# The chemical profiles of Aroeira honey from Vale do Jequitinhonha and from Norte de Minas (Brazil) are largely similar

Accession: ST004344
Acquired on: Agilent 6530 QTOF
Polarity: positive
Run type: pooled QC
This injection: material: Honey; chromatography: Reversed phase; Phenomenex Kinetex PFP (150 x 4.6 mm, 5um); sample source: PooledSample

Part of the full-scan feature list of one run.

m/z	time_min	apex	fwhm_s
217.036	11.41	3.4e3	5
231.069	11.41	3.0e3	4
210.967	11.41	2.9e3	6
193.016	11.41	2.9e3	4
265.037	11.41	2.8e3	5
385.080	11.41	2.5e3	5
225.015	11.41	2.5e3	5
375.073	11.41	2.4e3	3
191.000	11.41	2.3e3	4
160.989	11.41	2.3e3	4
186.044	11.41	2.1e3	3
377.086	11.41	2.0e3	3
420.201	11.41	1.9e3	7
255.087	11.41	1.8e3	5
209.007	11.41	1.8e3	4
202.009	11.41	1.5e3	3
559.117	11.41	1.5e3	3
223.026	11.41	1.4e3	4
222.021	11.41	1.4e3	3
227.013	11.41	1.3e3	4
295.115	11.41	1.3e3	8
289.126	11.41	1.2e3	9
252.058	11.41	1.1e3	5
313.103	11.41	1.1e3	5
295.166	11.41	1.1e3	6
250.078	11.41	1.1e3	5
330.177	11.41	1.1e3	9
130.063	11.42	4.8e3	5
331.105	11.42	3.4e3	4
231.066	11.42	3.3e3	6
387.051	11.42	3.2e3	4
221.064	11.42	2.6e3	5
309.123	11.42	2.2e3	3
232.065	11.42	1.9e3	5
332.136	11.42	1.7e3	7
425.212	11.42	1.3e3	27
361.144	11.42	1.3e3	3
503.182	11.42	1.3e3	4
384.188	11.42	1.1e3	7
307.059	11.42	1.1e3	5
254.112	11.43	3.9e3	3
108.056	11.43	3.5e3	4
488.269	11.43	1.9e3	5
107.048	11.43	1.9e3	6
135.115	11.43	1.7e3	6
483.170	11.43	1.6e3	6
245.074	11.43	1.6e3	10
136.077	11.43	1.4e3	8
163.119	11.43	1.3e3	21
277.098	11.43	1.1e3	3
237.039	11.44	1.7e3	5
159.083	11.44	1.4e3	7
210.148	11.44	1.2e3	7
251.123	11.44	1.1e3	6
247.128	11.44	3.6e3	5
150.126	11.44	2.2e3	24
235.096	11.44	2.2e3	5
384.194	11.44	1.4e3	4
267.112	11.45	2.5e3	6
174.090	11.45	1.7e3	7
383.197	11.45	1.3e3	5
137.962	11.45	1.2e3	13
401.159	11.45	1.2e3	6
133.100	11.46	2.0e3	8
270.087	11.46	1.5e3	4
205.081	11.46	1.4e3	3
111.090	11.46	1.1e3	3
282.175	11.47	3.5e3	5
137.095	11.47	2.3e3	6
230.011	11.47	2.0e3	5
172.038	11.47	1.8e3	7
373.181	11.47	1.3e3	5
207.029	11.47	1.1e3	17
273.100	11.47	1.1e3	5
144.043	11.48	3.1e3	4
288.194	11.48	1.4e3	10
186.147	11.48	1.4e3	30
141.090	11.48	1.2e3	3
349.182	11.48	1.2e3	3
375.138	11.49	1.4e3	4
149.113	11.49	1.3e3	4
407.193	11.49	1.1e3	4
163.073	11.50	2.7e3	6
134.892	11.50	1.1e3	20
204.886	11.50	1.1e3	3
305.156	11.51	1.5e3	7
217.104	11.51	1.4e3	17
273.174	11.51	1.3e3	5
325.268	11.51	1.2e3	8
446.798	11.51	1.1e3	27
139.112	11.51	1.1e3	3
309.121	11.52	1.8e3	11
261.130	11.52	1.7e3	15
352.097	11.52	1.5e3	30
100.931	11.52	1.5e3	20
392.188	11.52	1.2e3	4
515.150	11.52	1.1e3	7
331.104	11.53	3.3e3	6
149.093	11.53	1.7e3	4
136.074	11.53	1.7e3	5
745.418	11.53	1.2e3	5
384.202	11.54	2.6e3	4
410.175	11.54	1.7e3	3
265.021	11.54	1.4e3	8
126.967	11.54	1.3e3	3
110.070	11.54	1.1e3	19
296.127	11.55	3.3e3	5
257.133	11.55	3.0e3	7
240.136	11.55	2.8e3	8
171.147	11.55	2.7e3	5
247.129	11.55	2.7e3	4
241.942	11.55	2.3e3	38
235.093	11.55	2.1e3	7
207.136	11.55	1.6e3	7
317.124	11.55	1.4e3	7
339.134	11.55	1.4e3	7
297.132	11.55	1.2e3	5
212.088	11.55	2.6e3	2
252.106	11.55	2.0e3	5
225.147	11.55	1.9e3	7
389.110	11.55	1.7e3	6
336.115	11.55	1.5e3	5
339.226	11.55	1.4e3	6
271.112	11.55	1.3e3	8
280.132	11.55	1.2e3	2
347.016	11.55	1.2e3	6
419.157	11.55	1.2e3	3
193.070	11.56	4.5e3	6
325.035	11.56	3.7e3	7
255.057	11.56	3.6e3	5
185.115	11.56	3.0e3	7
135.079	11.56	2.4e3	7
213.077	11.56	2.3e3	6
513.142	11.56	1.8e3	4
309.083	11.56	1.7e3	4
282.111	11.56	1.6e3	5
422.168	11.56	1.5e3	5
423.164	11.56	1.3e3	4
128.949	11.56	1.1e3	9
481.110	11.56	1.1e3	4
431.137	11.57	4.7e3	4
625.247	11.57	4.0e3	3
387.189	11.57	3.9e3	5
603.269	11.57	3.1e3	3
171.100	11.57	2.8e3	3
407.122	11.57	2.3e3	7
153.090	11.57	2.2e3	7
153.021	11.57	2.1e3	5
157.120	11.57	2.0e3	4
453.113	11.57	1.9e3	4
213.079	11.57	1.8e3	4
459.127	11.57	1.8e3	5
279.088	11.57	1.6e3	4
303.146	11.57	1.6e3	26
149.083	11.57	1.5e3	4
535.121	11.57	1.5e3	4
443.158	11.57	1.3e3	4
337.124	11.57	1.3e3	6
475.094	11.57	1.2e3	3
333.156	11.58	3.5e3	4
395.202	11.58	3.2e3	6
361.111	11.58	2.0e3	6
251.125	11.58	1.8e3	5
505.210	11.58	1.7e3	6
245.072	11.58	1.4e3	6
409.170	11.58	1.3e3	5
277.101	11.58	1.3e3	10
389.189	11.58	1.2e3	4
253.108	11.58	1.2e3	7
311.137	11.58	1.2e3	5
194.072	11.58	1.2e3	6
243.117	11.58	1.2e3	7
405.172	11.58	1.1e3	5
325.114	11.58	1.1e3	3
142.947	11.58	1.1e3	11
433.142	11.58	1.1e3	5
411.171	11.58	1.1e3	4
249.040	11.59	3.4e3	7
241.120	11.59	2.6e3	4
245.031	11.59	1.7e3	6
321.123	11.59	1.7e3	7
368.070	11.59	1.3e3	3
133.048	11.59	1.2e3	12
286.097	11.59	1.1e3	3
394.300	11.60	1.1e3	21
291.193	11.60	1.1e3	8
257.130	11.60	3.1e3	6
641.335	11.60	2.1e3	3
297.108	11.60	1.6e3	3
295.142	11.60	1.4e3	4
384.195	11.60	1.2e3	6
229.139	11.61	2.5e3	5
123.114	11.61	1.2e3	4
395.161	11.61	1.1e3	11
330.123	11.61	1.1e3	5
267.113	11.62	3.4e3	6
229.142	11.62	2.5e3	3
105.032	11.62	1.2e3	4
149.056	11.63	2.6e3	6
109.074	11.63	2.5e3	10
